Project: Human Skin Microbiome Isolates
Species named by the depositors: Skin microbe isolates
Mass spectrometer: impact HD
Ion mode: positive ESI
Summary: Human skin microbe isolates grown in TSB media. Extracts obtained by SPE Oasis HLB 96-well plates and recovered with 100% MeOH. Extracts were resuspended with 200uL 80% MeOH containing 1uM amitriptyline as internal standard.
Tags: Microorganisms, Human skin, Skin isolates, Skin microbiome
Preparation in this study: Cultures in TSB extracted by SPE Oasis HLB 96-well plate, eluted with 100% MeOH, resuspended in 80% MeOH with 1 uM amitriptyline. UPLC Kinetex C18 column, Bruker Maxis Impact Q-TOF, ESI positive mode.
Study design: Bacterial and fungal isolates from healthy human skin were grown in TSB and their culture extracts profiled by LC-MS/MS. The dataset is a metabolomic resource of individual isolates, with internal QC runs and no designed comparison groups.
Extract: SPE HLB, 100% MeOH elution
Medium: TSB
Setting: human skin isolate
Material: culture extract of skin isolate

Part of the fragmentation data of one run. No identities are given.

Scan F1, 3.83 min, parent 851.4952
mass:86.064, i:32
mass:169.111, i:65
mass:183.129, i:39
mass:189.067, i:72
mass:211.126, i:59
mass:229.137, i:63
mass:231.153, i:54
mass:244.114, i:35
mass:263.125, i:32
mass:326.196, i:37
mass:338.125, i:43
mass:360.183, i:67
mass:409.200, i:95
mass:437.200, i:100
mass:441.300, i:54
mass:473.270, i:28
mass:508.274, i:57
mass:550.286, i:37

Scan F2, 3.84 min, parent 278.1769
mass:91.022, i:45
mass:105.040, i:53
mass:117.041, i:70
mass:129.043, i:24
mass:155.062, i:42
mass:178.056, i:31
mass:179.064, i:36
mass:191.065, i:100
mass:192.071, i:25
mass:193.080, i:18
mass:203.067, i:33
mass:204.073, i:36
mass:205.082, i:55
mass:217.083, i:12
mass:218.091, i:68
mass:219.094, i:12
mass:233.116, i:68
mass:278.176, i:31

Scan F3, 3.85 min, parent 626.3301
mass:70.029, i:8
mass:116.042, i:12
mass:183.129, i:60
mass:184.132, i:8
mass:188.025, i:5
mass:206.037, i:16
mass:211.125, i:46
mass:212.129, i:6
mass:229.137, i:24
mass:273.121, i:100
mass:274.124, i:17
mass:301.117, i:56
mass:302.120, i:12
mass:326.197, i:12
mass:398.176, i:14
mass:541.008, i:10
mass:623.031, i:90
mass:624.034, i:22

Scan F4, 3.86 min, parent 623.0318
mass:183.128, i:20
mass:211.126, i:15
mass:229.138, i:19
mass:273.121, i:33
mass:301.117, i:19
mass:326.198, i:10
mass:331.944, i:11
mass:351.951, i:9
mass:393.963, i:23
mass:413.970, i:14
mass:415.966, i:14
mass:455.984, i:22
mass:475.989, i:21
mass:477.986, i:36
mass:540.004, i:100
mass:541.008, i:10
mass:558.015, i:32
mass:623.032, i:94

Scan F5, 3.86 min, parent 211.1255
mass:70.029, i:43
mass:72.007, i:7
mass:86.065, i:20
mass:98.030, i:58
mass:114.062, i:19
mass:122.054, i:8
mass:125.044, i:9
mass:135.068, i:6
mass:138.102, i:58
mass:139.106, i:6
mass:153.042, i:12
mass:154.049, i:100
mass:155.054, i:12
mass:155.130, i:13
mass:166.099, i:9
mass:167.131, i:8
mass:183.127, i:45
mass:211.127, i:64

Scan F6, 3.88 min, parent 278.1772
mass:91.021, i:53
mass:105.040, i:49
mass:117.041, i:79
mass:129.042, i:23
mass:155.061, i:48
mass:178.058, i:30
mass:179.063, i:39
mass:191.065, i:100
mass:192.071, i:25
mass:193.079, i:18
mass:203.066, i:30
mass:204.074, i:33
mass:205.060, i:16
mass:205.082, i:57
mass:218.090, i:79
mass:233.115, i:65
mass:251.065, i:45
mass:278.175, i:31

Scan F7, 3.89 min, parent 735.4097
mass:70.029, i:14
mass:86.027, i:11
mass:86.064, i:34
mass:132.039, i:13
mass:172.075, i:12
mass:183.128, i:26
mass:189.067, i:100
mass:200.072, i:21
mass:211.125, i:28
mass:229.138, i:26
mass:231.153, i:42
mass:313.164, i:18
mass:370.189, i:18
mass:441.300, i:17
mass:461.265, i:13
mass:644.011, i:35
mass:680.394, i:11
mass:735.405, i:63

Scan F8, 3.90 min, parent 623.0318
mass:229.137, i:5
mass:289.931, i:8
mass:290.915, i:5
mass:331.944, i:13
mass:351.950, i:9
mass:353.948, i:6
mass:393.962, i:24
mass:395.960, i:5
mass:413.970, i:13
mass:415.967, i:14
mass:455.982, i:22
mass:457.976, i:7
mass:475.990, i:20
mass:477.985, i:40
mass:540.004, i:100
mass:541.007, i:9
mass:558.016, i:34
mass:623.031, i:90

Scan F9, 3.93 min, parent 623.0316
mass:125.964, i:4
mass:269.922, i:5
mass:289.930, i:8
mass:290.915, i:5
mass:331.945, i:11
mass:351.952, i:10
mass:353.948, i:5
mass:393.964, i:23
mass:413.971, i:14
mass:415.966, i:13
mass:455.982, i:21
mass:457.980, i:6
mass:475.990, i:23
mass:477.985, i:35
mass:540.004, i:100
mass:541.005, i:9
mass:558.016, i:32
mass:623.031, i:84

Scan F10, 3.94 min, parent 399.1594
mass:167.039, i:12
mass:185.050, i:27
mass:186.054, i:5
mass:195.036, i:6
mass:213.048, i:20
mass:214.051, i:4
mass:248.103, i:13
mass:249.105, i:4
mass:266.115, i:100
mass:267.118, i:20
mass:294.110, i:2

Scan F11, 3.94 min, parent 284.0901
mass:130.976, i:2
mass:140.024, i:8
mass:167.038, i:75
mass:168.041, i:8
mass:185.050, i:100
mass:186.053, i:8
mass:195.036, i:6
mass:213.048, i:17
mass:214.050, i:2
mass:238.081, i:20
mass:239.086, i:2

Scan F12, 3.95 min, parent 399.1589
mass:167.038, i:12
mass:168.041, i:2
mass:185.050, i:33
mass:186.053, i:4
mass:195.035, i:6
mass:213.048, i:21
mass:214.051, i:3
mass:248.103, i:15
mass:249.105, i:3
mass:266.114, i:100
mass:267.118, i:20
mass:268.121, i:2
mass:294.112, i:3
mass:325.130, i:2

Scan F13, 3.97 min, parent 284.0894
mass:120.052, i:7
mass:130.974, i:2
mass:140.024, i:8
mass:148.987, i:4
mass:167.038, i:94
mass:168.041, i:8
mass:185.050, i:100
mass:186.054, i:12
mass:195.035, i:8
mass:213.047, i:21
mass:238.081, i:23
mass:239.083, i:4
mass:284.092, i:3

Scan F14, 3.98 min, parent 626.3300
mass:70.029, i:10
mass:116.042, i:17
mass:183.128, i:75
mass:184.131, i:10
mass:188.025, i:17
mass:206.037, i:26
mass:211.126, i:57
mass:212.129, i:9
mass:229.138, i:10
mass:273.121, i:100
mass:274.124, i:16
mass:301.118, i:60
mass:302.122, i:12
mass:326.197, i:16
mass:398.174, i:20
mass:541.004, i:7
mass:623.031, i:57
mass:624.033, i:13

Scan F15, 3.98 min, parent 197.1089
mass:70.030, i:16
mass:72.045, i:11
mass:91.023, i:5
mass:92.987, i:5
mass:98.028, i:37
mass:100.043, i:11
mass:111.998, i:7
mass:124.084, i:30
mass:124.992, i:6
mass:130.976, i:7
mass:135.067, i:5
mass:137.050, i:5
mass:141.112, i:19
mass:153.042, i:10
mass:154.050, i:100
mass:169.112, i:20
mass:179.096, i:5
mass:197.109, i:36

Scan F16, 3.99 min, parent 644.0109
mass:86.063, i:56
mass:127.059, i:32
mass:129.075, i:35
mass:147.049, i:29
mass:171.053, i:42
mass:183.128, i:68
mass:189.065, i:35
mass:211.127, i:49
mass:229.139, i:88
mass:263.126, i:37
mass:283.095, i:43
mass:287.138, i:80
mass:315.134, i:55
mass:360.184, i:33
mass:438.170, i:31
mass:505.252, i:60
mass:551.258, i:100
mass:644.012, i:37

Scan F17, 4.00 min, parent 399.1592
mass:70.029, i:12
mass:110.042, i:12
mass:116.042, i:8
mass:120.052, i:13
mass:130.974, i:13
mass:148.987, i:8
mass:181.052, i:8
mass:185.052, i:14
mass:195.034, i:8
mass:197.107, i:7
mass:212.039, i:9
mass:213.049, i:21
mass:231.105, i:8
mass:248.104, i:18
mass:258.051, i:20
mass:266.114, i:100
mass:267.115, i:12
mass:325.132, i:21

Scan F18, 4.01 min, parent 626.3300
mass:70.029, i:10
mass:116.042, i:15
mass:183.128, i:73
mass:184.131, i:9
mass:188.026, i:17
mass:206.037, i:26
mass:211.126, i:51
mass:212.129, i:8
mass:229.138, i:10
mass:273.121, i:100
mass:274.124, i:17
mass:301.118, i:58
mass:302.121, i:12
mass:326.197, i:13
mass:398.174, i:16
mass:541.006, i:7
mass:623.032, i:49
mass:624.033, i:12

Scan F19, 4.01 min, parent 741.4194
mass:183.129, i:3
mass:211.126, i:3
mass:227.101, i:9
mass:229.137, i:3
mass:231.153, i:5
mass:255.098, i:46
mass:256.101, i:8
mass:283.095, i:96
mass:284.098, i:17
mass:380.153, i:100
mass:381.156, i:27
mass:382.158, i:4
mass:441.301, i:2
mass:465.246, i:10
mass:466.251, i:3
mass:493.241, i:26
mass:494.243, i:8
mass:606.329, i:4

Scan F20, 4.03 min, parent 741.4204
mass:86.064, i:3
mass:183.129, i:5
mass:211.126, i:5
mass:227.100, i:12
mass:229.139, i:4
mass:231.153, i:5
mass:255.098, i:51
mass:256.101, i:7
mass:283.095, i:100
mass:284.098, i:21
mass:380.152, i:91
mass:381.156, i:22
mass:382.157, i:3
mass:465.245, i:8
mass:466.248, i:3
mass:493.241, i:21
mass:494.244, i:8
mass:606.324, i:4

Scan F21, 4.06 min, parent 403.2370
mass:72.045, i:29
mass:172.111, i:100
mass:173.115, i:11
mass:200.109, i:10
mass:314.184, i:2

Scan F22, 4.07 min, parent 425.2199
mass:141.027, i:4
mass:172.111, i:4
mass:208.075, i:3
mass:240.105, i:37
mass:241.108, i:5
mass:264.099, i:2
mass:292.094, i:3
mass:325.162, i:3
mass:354.180, i:100
mass:355.183, i:21
mass:356.185, i:3
mass:425.220, i:78

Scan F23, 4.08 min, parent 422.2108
mass:141.026, i:3
mass:172.111, i:17
mass:200.109, i:3
mass:208.076, i:2
mass:240.105, i:28
mass:241.108, i:3
mass:292.094, i:5
mass:325.163, i:2
mass:354.180, i:100
mass:355.183, i:14

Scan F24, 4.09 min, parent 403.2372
mass:72.045, i:31
mass:172.111, i:100
mass:173.114, i:11
mass:200.109, i:10
mass:314.184, i:2

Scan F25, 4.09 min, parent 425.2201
mass:141.027, i:4
mass:172.112, i:3
mass:240.105, i:38
mass:241.109, i:6
mass:264.099, i:2
mass:292.094, i:3
mass:325.163, i:3
mass:354.180, i:100
mass:355.183, i:22
mass:356.185, i:2
mass:425.219, i:80

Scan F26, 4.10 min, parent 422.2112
mass:130.975, i:13
mass:148.988, i:7
mass:167.001, i:3
mass:172.111, i:12
mass:200.111, i:2
mass:240.105, i:27
mass:241.108, i:4
mass:292.095, i:3
mass:325.161, i:2
mass:354.180, i:100
mass:355.184, i:16
mass:419.270, i:3

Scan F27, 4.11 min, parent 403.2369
mass:72.045, i:42
mass:90.022, i:4
mass:98.030, i:2
mass:118.058, i:2
mass:172.111, i:100
mass:173.114, i:12
mass:186.090, i:2
mass:200.108, i:9
mass:209.098, i:5
mass:237.095, i:3
mass:255.154, i:3
mass:311.139, i:2
mass:314.179, i:3
mass:351.134, i:19

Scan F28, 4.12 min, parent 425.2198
mass:70.029, i:4
mass:98.943, i:4
mass:112.962, i:6
mass:120.051, i:4
mass:130.975, i:34
mass:141.026, i:6
mass:148.988, i:31
mass:167.000, i:12
mass:195.037, i:7
mass:213.047, i:10
mass:240.105, i:30
mass:241.107, i:7
mass:266.112, i:10
mass:354.180, i:100
mass:355.183, i:21
mass:356.190, i:5
mass:393.960, i:4
mass:425.219, i:73

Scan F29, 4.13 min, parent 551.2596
mass:70.030, i:22
mass:86.063, i:10
mass:115.057, i:9
mass:120.052, i:14
mass:136.049, i:10
mass:183.126, i:15
mass:185.050, i:8
mass:213.047, i:14
mass:229.139, i:22
mass:244.117, i:7
mass:264.102, i:11
mass:280.131, i:100
mass:281.134, i:19
mass:308.131, i:28
mass:309.132, i:13
mass:326.198, i:12
mass:548.362, i:12
mass:549.372, i:40

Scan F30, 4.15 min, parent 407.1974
mass:84.011, i:1
mass:93.038, i:2
mass:110.042, i:2
mass:129.078, i:1
mass:148.990, i:2
mass:172.111, i:1
mass:197.108, i:3
mass:202.025, i:1
mass:211.127, i:3
mass:246.114, i:1
mass:263.067, i:2
mass:301.117, i:2
mass:308.106, i:1
mass:351.132, i:11
mass:352.135, i:3
mass:405.215, i:4
mass:405.254, i:3
mass:407.197, i:100

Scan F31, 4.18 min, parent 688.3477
mass:70.030, i:4
mass:86.063, i:6
mass:116.043, i:8
mass:120.052, i:7
mass:183.129, i:44
mass:184.131, i:5
mass:211.126, i:35
mass:212.129, i:4
mass:229.137, i:12
mass:240.059, i:4
mass:268.057, i:9
mass:326.195, i:21
mass:335.140, i:100
mass:336.141, i:25
mass:337.144, i:4
mass:363.137, i:54
mass:364.141, i:16
mass:460.191, i:12

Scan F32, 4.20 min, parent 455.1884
mass:130.975, i:3
mass:167.038, i:10
mass:185.050, i:27
mass:186.054, i:3
mass:195.035, i:3
mass:212.062, i:4
mass:213.047, i:23
mass:214.048, i:3
mass:223.032, i:2
mass:224.066, i:3
mass:262.119, i:3
mass:280.131, i:100
mass:281.133, i:26
mass:296.092, i:10
mass:308.127, i:7

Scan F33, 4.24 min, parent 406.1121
mass:167.050, i:6
mass:172.110, i:5
mass:205.059, i:5
mass:206.065, i:9
mass:233.057, i:5
mass:310.084, i:5
mass:333.119, i:9
mass:334.123, i:100
mass:335.128, i:42
mass:344.114, i:5
mass:345.116, i:9
mass:360.107, i:6
mass:361.113, i:17
mass:362.117, i:29
mass:363.124, i:13
mass:388.104, i:15
mass:404.236, i:5
mass:406.111, i:82

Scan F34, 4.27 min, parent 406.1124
mass:130.976, i:6
mass:167.048, i:7
mass:205.056, i:5
mass:206.064, i:4
mass:209.050, i:5
mass:233.053, i:12
mass:266.116, i:5
mass:332.105, i:5
mass:333.112, i:5
mass:334.124, i:100
mass:335.127, i:31
mass:345.115, i:8
mass:360.104, i:6
mass:361.111, i:19
mass:362.118, i:25
mass:363.118, i:6
mass:388.099, i:9
mass:406.111, i:71

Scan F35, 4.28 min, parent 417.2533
mass:72.046, i:30
mass:86.064, i:22
mass:87.067, i:4
mass:127.059, i:4
mass:130.974, i:15
mass:148.988, i:9
mass:150.985, i:3
mass:186.128, i:100
mass:187.131, i:13
mass:211.127, i:5
mass:214.126, i:11
mass:215.122, i:3
mass:263.060, i:5
mass:277.128, i:4
mass:314.113, i:10
mass:351.146, i:3
mass:415.235, i:4
mass:417.252, i:5

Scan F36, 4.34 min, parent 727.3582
mass:116.041, i:11
mass:120.054, i:4
mass:130.975, i:3
mass:183.129, i:38
mass:184.132, i:4
mass:211.125, i:51
mass:212.128, i:5
mass:229.138, i:11
mass:289.060, i:3
mass:307.071, i:9
mass:326.197, i:31
mass:327.198, i:3
mass:360.183, i:4
mass:374.153, i:100
mass:375.156, i:31
mass:402.148, i:37
mass:403.151, i:12
mass:499.206, i:7

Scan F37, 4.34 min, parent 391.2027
mass:110.038, i:5
mass:116.042, i:5
mass:130.041, i:4
mass:130.974, i:6
mass:148.996, i:7
mass:197.108, i:4
mass:211.123, i:4
mass:231.082, i:5
mass:239.997, i:17
mass:258.006, i:17
mass:303.114, i:5
mass:389.211, i:100
mass:391.203, i:23

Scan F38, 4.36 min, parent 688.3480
mass:70.029, i:6
mass:116.042, i:13
mass:183.128, i:65
mass:184.132, i:9
mass:211.125, i:60
mass:212.128, i:7
mass:229.138, i:10
mass:250.046, i:8
mass:268.058, i:30
mass:269.062, i:4
mass:326.196, i:19
mass:327.199, i:5
mass:335.141, i:100
mass:336.143, i:23
mass:363.137, i:56
mass:364.139, i:16
mass:460.193, i:12
mass:461.197, i:4

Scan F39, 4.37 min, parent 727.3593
mass:116.042, i:9
mass:129.076, i:6
mass:130.975, i:7
mass:150.984, i:5
mass:183.128, i:34
mass:184.134, i:5
mass:211.126, i:48
mass:212.128, i:5
mass:229.138, i:7
mass:307.070, i:7
mass:326.197, i:19
mass:360.185, i:6
mass:374.152, i:100
mass:375.156, i:26
mass:402.148, i:48
mass:403.153, i:7
mass:499.205, i:7
mass:622.033, i:5

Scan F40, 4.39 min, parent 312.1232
mass:140.024, i:4
mass:167.038, i:60
mass:168.042, i:8
mass:181.056, i:4
mass:185.050, i:100
mass:186.054, i:11
mass:194.051, i:4
mass:195.036, i:8
mass:213.048, i:25
mass:248.103, i:16
mass:266.115, i:51
mass:267.118, i:6

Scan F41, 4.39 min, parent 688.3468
mass:70.029, i:6
mass:116.042, i:11
mass:183.128, i:60
mass:184.133, i:6
mass:211.126, i:51
mass:212.129, i:8
mass:229.138, i:9
mass:250.046, i:5
mass:268.057, i:31
mass:269.061, i:5
mass:326.197, i:21
mass:327.200, i:3
mass:335.140, i:100
mass:336.143, i:20
mass:363.136, i:57
mass:364.140, i:12
mass:460.193, i:12
mass:461.200, i:3

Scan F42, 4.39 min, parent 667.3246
mass:185.050, i:2
mass:213.047, i:3
mass:229.138, i:6
mass:263.126, i:2
mass:264.098, i:100
mass:265.102, i:22
mass:292.096, i:96
mass:293.098, i:21
mass:294.103, i:2
mass:325.200, i:2
mass:473.273, i:3

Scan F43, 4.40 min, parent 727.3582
mass:86.063, i:7
mass:116.042, i:10
mass:129.076, i:8
mass:130.976, i:7
mass:155.056, i:5
mass:168.996, i:6
mass:183.129, i:34
mass:211.127, i:43
mass:229.137, i:6
mass:289.060, i:6
mass:307.071, i:8
mass:326.197, i:22
mass:374.153, i:100
mass:375.157, i:20
mass:402.149, i:35
mass:403.151, i:12
mass:500.203, i:8
mass:622.022, i:7

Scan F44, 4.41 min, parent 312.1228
mass:140.024, i:6
mass:167.038, i:62
mass:168.042, i:8
mass:181.055, i:4
mass:185.050, i:100
mass:186.054, i:10
mass:194.052, i:3
mass:195.034, i:9
mass:213.047, i:27
mass:214.050, i:3
mass:221.089, i:2
mass:248.102, i:17
mass:249.106, i:3
mass:266.114, i:58
mass:267.117, i:7

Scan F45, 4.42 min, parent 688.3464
mass:70.028, i:8
mass:86.064, i:6
mass:116.041, i:13
mass:120.052, i:6
mass:183.129, i:58
mass:184.131, i:6
mass:211.126, i:59
mass:212.128, i:10
mass:229.135, i:12
mass:268.058, i:24
mass:269.056, i:5
mass:326.196, i:19
mass:335.140, i:100
mass:336.144, i:28
mass:363.138, i:47
mass:364.140, i:12
mass:460.191, i:9
mass:461.197, i:8

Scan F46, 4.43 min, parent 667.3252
mass:86.063, i:10
mass:127.059, i:8
mass:129.073, i:15
mass:136.049, i:20
mass:150.985, i:13
mass:171.055, i:16
mass:197.109, i:9
mass:213.046, i:8
mass:217.113, i:9
mass:229.139, i:18
mass:264.100, i:100
mass:265.104, i:28
mass:292.095, i:95
mass:293.098, i:29
mass:295.153, i:17
mass:376.216, i:10
mass:473.268, i:27
mass:665.451, i:7

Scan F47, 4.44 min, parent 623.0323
mass:287.934, i:4
mass:289.930, i:5
mass:331.944, i:12
mass:333.941, i:4
mass:351.950, i:9
mass:353.944, i:5
mass:391.967, i:4
mass:393.964, i:22
mass:413.970, i:15
mass:415.966, i:14
mass:455.983, i:22
mass:457.979, i:7
mass:475.989, i:25
mass:477.985, i:39
mass:540.004, i:100
mass:541.009, i:11
mass:558.015, i:32
mass:623.032, i:89

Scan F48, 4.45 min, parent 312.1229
mass:121.073, i:6
mass:130.976, i:10
mass:131.060, i:6
mass:148.986, i:13
mass:156.059, i:6
mass:167.037, i:57
mass:185.050, i:100
mass:186.053, i:22
mass:187.008, i:6
mass:195.034, i:8
mass:209.099, i:5
mass:213.050, i:15
mass:223.033, i:7
mass:248.102, i:11
mass:266.114, i:30
mass:268.082, i:13
mass:286.100, i:6
mass:295.048, i:6

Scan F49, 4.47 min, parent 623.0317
mass:269.922, i:5
mass:287.935, i:4
mass:289.931, i:8
mass:331.944, i:11
mass:333.938, i:5
mass:351.951, i:8
mass:353.947, i:5
mass:393.963, i:24
mass:413.971, i:14
mass:415.966, i:14
mass:455.983, i:20
mass:457.978, i:6
mass:475.989, i:25
mass:477.984, i:36
mass:540.004, i:100
mass:541.005, i:10
mass:558.015, i:32
mass:623.032, i:86

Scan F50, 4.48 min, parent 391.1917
mass:120.055, i:6
mass:130.975, i:17
mass:148.991, i:8
mass:161.074, i:5
mass:183.131, i:4
mass:209.044, i:6
mass:211.059, i:18
mass:212.068, i:5
mass:227.057, i:6
mass:303.107, i:7
mass:318.120, i:7
mass:335.121, i:11
mass:359.162, i:30
mass:360.161, i:7
mass:374.183, i:42
mass:375.187, i:13
mass:389.213, i:19
mass:391.197, i:100

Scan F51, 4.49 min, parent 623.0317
mass:269.923, i:6
mass:289.931, i:8
mass:291.926, i:5
mass:331.943, i:13
mass:351.951, i:10
mass:373.956, i:5
mass:393.962, i:25
mass:395.960, i:5
mass:413.970, i:15
mass:415.967, i:12
mass:455.983, i:19
mass:457.978, i:9
mass:475.989, i:24
mass:477.985, i:39
mass:540.004, i:100
mass:541.007, i:11
mass:558.015, i:36
mass:623.031, i:94

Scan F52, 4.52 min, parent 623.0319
mass:287.935, i:5
mass:289.931, i:8
mass:290.914, i:5
mass:331.944, i:13
mass:333.939, i:5
mass:351.951, i:9
mass:353.947, i:5
mass:393.964, i:23
mass:413.971, i:17
mass:415.967, i:13
mass:455.984, i:20
mass:457.979, i:6
mass:475.990, i:23
mass:477.985, i:39
mass:540.004, i:100
mass:541.007, i:9
mass:558.016, i:30
mass:623.031, i:82

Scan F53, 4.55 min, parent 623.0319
mass:289.931, i:5
mass:331.945, i:12
mass:351.951, i:9
mass:373.956, i:5
mass:393.963, i:24
mass:413.971, i:16
mass:415.966, i:13
mass:455.982, i:20
mass:457.977, i:5
mass:475.989, i:21
mass:477.986, i:38
mass:540.003, i:100
mass:541.006, i:10
mass:558.015, i:32
mass:623.031, i:99

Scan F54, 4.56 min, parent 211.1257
mass:70.030, i:61
mass:72.010, i:8
mass:86.063, i:31
mass:98.028, i:73
mass:110.029, i:10
mass:114.061, i:41
mass:127.056, i:8
mass:130.976, i:10
mass:138.102, i:64
mass:148.989, i:11
mass:153.041, i:11
mass:154.050, i:100
mass:155.055, i:7
mass:155.131, i:14
mass:166.099, i:9
mass:183.127, i:28
mass:194.097, i:10
mass:211.125, i:92

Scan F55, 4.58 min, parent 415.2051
mass:91.023, i:3
mass:107.055, i:11
mass:117.041, i:4
mass:119.057, i:100
mass:120.062, i:13
mass:133.039, i:3
mass:135.054, i:16
mass:136.056, i:2

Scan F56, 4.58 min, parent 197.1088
mass:70.029, i:37
mass:72.045, i:11
mass:77.004, i:6
mass:95.018, i:11
mass:96.014, i:5
mass:98.029, i:39
mass:98.946, i:6
mass:100.043, i:19
mass:111.997, i:7
mass:121.000, i:24
mass:124.085, i:41
mass:126.052, i:5
mass:137.044, i:5
mass:141.112, i:17
mass:154.049, i:100
mass:155.053, i:8
mass:169.110, i:30
mass:197.108, i:30

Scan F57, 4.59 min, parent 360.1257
mass:120.051, i:3
mass:130.975, i:4
mass:140.023, i:3
mass:148.986, i:4
mass:167.038, i:59
mass:168.041, i:6
mass:185.050, i:100
mass:186.053, i:10
mass:195.034, i:9
mass:213.046, i:25
mass:214.052, i:3
mass:223.057, i:4
mass:296.106, i:5
mass:297.106, i:3
mass:311.073, i:4
mass:314.117, i:47
mass:315.122, i:11
mass:360.129, i:4

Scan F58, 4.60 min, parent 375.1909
mass:130.975, i:3
mass:138.996, i:3
mass:154.992, i:6
mass:179.031, i:10
mass:194.057, i:3
mass:195.064, i:5
mass:211.061, i:24
mass:212.065, i:3
mass:287.097, i:5
mass:302.122, i:7
mass:319.126, i:13
mass:343.163, i:73
mass:344.166, i:18
mass:345.165, i:4
mass:358.187, i:97
mass:359.190, i:27
mass:360.188, i:6
mass:375.190, i:100

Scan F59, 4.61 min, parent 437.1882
mass:110.041, i:2
mass:129.077, i:1
mass:130.976, i:1
mass:169.073, i:1
mass:229.138, i:1
mass:303.110, i:4
mass:304.110, i:1
mass:327.183, i:1
mass:331.207, i:1
mass:375.192, i:1
mass:397.174, i:34
mass:398.176, i:7
mass:399.177, i:1
mass:415.185, i:7
mass:416.197, i:2
mass:435.264, i:2
mass:435.298, i:1
mass:437.187, i:100

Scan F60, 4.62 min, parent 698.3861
mass:120.052, i:1
mass:224.072, i:1
mass:229.139, i:1
mass:240.110, i:1
mass:280.133, i:1
mass:326.141, i:2
mass:354.181, i:4
mass:375.192, i:3
mass:395.171, i:8
mass:396.174, i:2
mass:425.223, i:14
mass:426.224, i:4
mass:437.185, i:1
mass:481.242, i:2
mass:499.260, i:1
mass:598.335, i:1
mass:624.347, i:2
mass:698.385, i:100

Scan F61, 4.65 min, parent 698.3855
mass:70.029, i:2
mass:86.064, i:3
mass:120.051, i:5
mass:129.075, i:4
mass:130.977, i:3
mass:148.991, i:3
mass:155.059, i:6
mass:168.993, i:3
mass:171.054, i:3
mass:354.182, i:3
mass:375.186, i:3
mass:395.175, i:8
mass:397.169, i:3
mass:425.222, i:14
mass:481.249, i:3
mass:523.467, i:4
mass:695.441, i:3
mass:698.383, i:100

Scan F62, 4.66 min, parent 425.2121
mass:112.962, i:3
mass:130.976, i:21
mass:148.987, i:12
mass:167.001, i:7
mass:167.037, i:10
mass:185.051, i:23
mass:186.054, i:4
mass:195.038, i:6
mass:212.062, i:7
mass:213.048, i:22
mass:214.049, i:3
mass:248.103, i:8
mass:249.108, i:3
mass:266.114, i:100
mass:267.118, i:27
mass:280.130, i:25
mass:281.131, i:7
mass:294.109, i:3

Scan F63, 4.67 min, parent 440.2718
mass:70.030, i:3
mass:71.052, i:4
mass:81.038, i:4
mass:95.054, i:6
mass:109.073, i:4
mass:123.089, i:4
mass:130.973, i:3
mass:148.990, i:6
mass:197.107, i:3
mass:226.138, i:3
mass:229.142, i:5
mass:244.217, i:4
mass:268.251, i:7
mass:299.246, i:100
mass:300.246, i:16
mass:369.187, i:4
mass:437.187, i:18
mass:438.188, i:18

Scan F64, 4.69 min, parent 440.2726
mass:95.054, i:5
mass:109.071, i:5
mass:129.073, i:7
mass:130.976, i:9
mass:166.998, i:5
mass:173.005, i:5
mass:183.129, i:6
mass:197.110, i:5
mass:203.161, i:6
mass:268.249, i:12
mass:269.251, i:4
mass:299.245, i:100
mass:300.249, i:34
mass:303.107, i:6
mass:397.176, i:5
mass:409.090, i:5
mass:437.189, i:48
mass:438.191, i:43

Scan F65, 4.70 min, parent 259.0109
mass:82.948, i:5
mass:86.944, i:5
mass:98.945, i:9
mass:112.964, i:12
mass:116.955, i:5
mass:120.052, i:4
mass:130.975, i:100
mass:136.052, i:5
mass:148.988, i:75
mass:155.032, i:6
mass:166.956, i:20
mass:167.000, i:30
mass:168.954, i:6
mass:183.034, i:5
mass:184.968, i:5
mass:185.009, i:4
mass:197.107, i:5
mass:223.030, i:9

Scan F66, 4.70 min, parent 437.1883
mass:69.035, i:3
mass:86.063, i:3
mass:95.055, i:3
mass:109.072, i:3
mass:130.974, i:5
mass:136.049, i:3
mass:229.140, i:2
mass:266.108, i:2
mass:268.252, i:6
mass:299.246, i:51
mass:300.252, i:5
mass:303.107, i:8
mass:304.111, i:2
mass:390.075, i:4
mass:397.176, i:4
mass:408.088, i:3
mass:434.249, i:3
mass:437.189, i:100

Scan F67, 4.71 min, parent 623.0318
mass:289.931, i:8
mass:321.132, i:9
mass:331.945, i:14
mass:351.951, i:10
mass:354.181, i:9
mass:393.963, i:24
mass:413.971, i:16
mass:415.966, i:15
mass:425.220, i:34
mass:455.983, i:23
mass:475.990, i:23
mass:477.986, i:37
mass:525.276, i:59
mass:526.279, i:15
mass:540.004, i:100
mass:541.006, i:10
mass:558.016, i:31
mass:623.032, i:84

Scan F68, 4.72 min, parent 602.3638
mass:72.045, i:5
mass:154.098, i:2
mass:158.094, i:4
mass:172.111, i:100
mass:173.114, i:11
mass:186.092, i:6
mass:200.109, i:70
mass:201.112, i:9
mass:286.150, i:2
mass:314.185, i:77
mass:315.188, i:17
mass:357.230, i:19
mass:358.233, i:5
mass:385.225, i:11
mass:386.229, i:4
mass:485.283, i:4
mass:556.357, i:3

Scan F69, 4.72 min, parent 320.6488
mass:72.045, i:23
mass:118.058, i:22
mass:156.008, i:16
mass:174.021, i:20
mass:192.034, i:21
mass:210.046, i:44
mass:224.043, i:11
mass:228.074, i:16
mass:242.056, i:26
mass:246.085, i:16
mass:250.080, i:10
mass:256.070, i:33
mass:260.064, i:51
mass:264.097, i:60
mass:274.082, i:41
mass:278.077, i:16
mass:292.094, i:100
mass:310.107, i:22

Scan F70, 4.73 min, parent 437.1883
mass:125.069, i:4
mass:129.076, i:5
mass:229.136, i:9
mass:259.079, i:4
mass:260.065, i:9
mass:264.099, i:4
mass:292.092, i:4
mass:299.246, i:31
mass:303.109, i:5
mass:435.265, i:7
mass:437.185, i:100

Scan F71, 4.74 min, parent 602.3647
mass:72.045, i:7
mass:158.094, i:5
mass:172.111, i:100
mass:173.115, i:11
mass:186.092, i:5
mass:200.109, i:62
mass:201.112, i:8
mass:314.185, i:62
mass:315.188, i:13
mass:357.229, i:14
mass:358.233, i:4
mass:385.225, i:7
mass:485.281, i:3
mass:556.358, i:2

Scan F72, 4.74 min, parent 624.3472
mass:172.111, i:3
mass:240.105, i:2
mass:314.185, i:2
mass:321.132, i:5
mass:354.179, i:7
mass:393.964, i:3
mass:425.221, i:26
mass:426.224, i:6
mass:455.982, i:2
mass:459.197, i:2
mass:475.991, i:3
mass:477.985, i:5
mass:525.276, i:37
mass:526.279, i:11
mass:540.004, i:13
mass:558.015, i:4
mass:622.029, i:100
mass:624.347, i:69

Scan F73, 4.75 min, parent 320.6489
mass:72.045, i:15
mass:83.015, i:12
mass:156.010, i:14
mass:174.022, i:16
mass:192.033, i:33
mass:210.047, i:35
mass:224.043, i:20
mass:228.071, i:19
mass:242.055, i:22
mass:246.086, i:34
mass:256.072, i:39
mass:260.066, i:52
mass:264.098, i:59
mass:274.082, i:45
mass:278.077, i:15
mass:292.095, i:100
mass:293.098, i:12
mass:310.106, i:34

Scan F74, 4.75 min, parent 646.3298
mass:143.977, i:2
mass:230.059, i:4
mass:244.075, i:2
mass:248.071, i:6
mass:262.088, i:31
mass:263.091, i:5
mass:343.114, i:18
mass:344.119, i:4
mass:359.110, i:2
mass:425.220, i:3
mass:429.194, i:6
mass:445.208, i:8
mass:446.211, i:2
mass:447.202, i:74
mass:448.207, i:17
mass:449.209, i:2
mass:644.014, i:3
mass:646.329, i:100
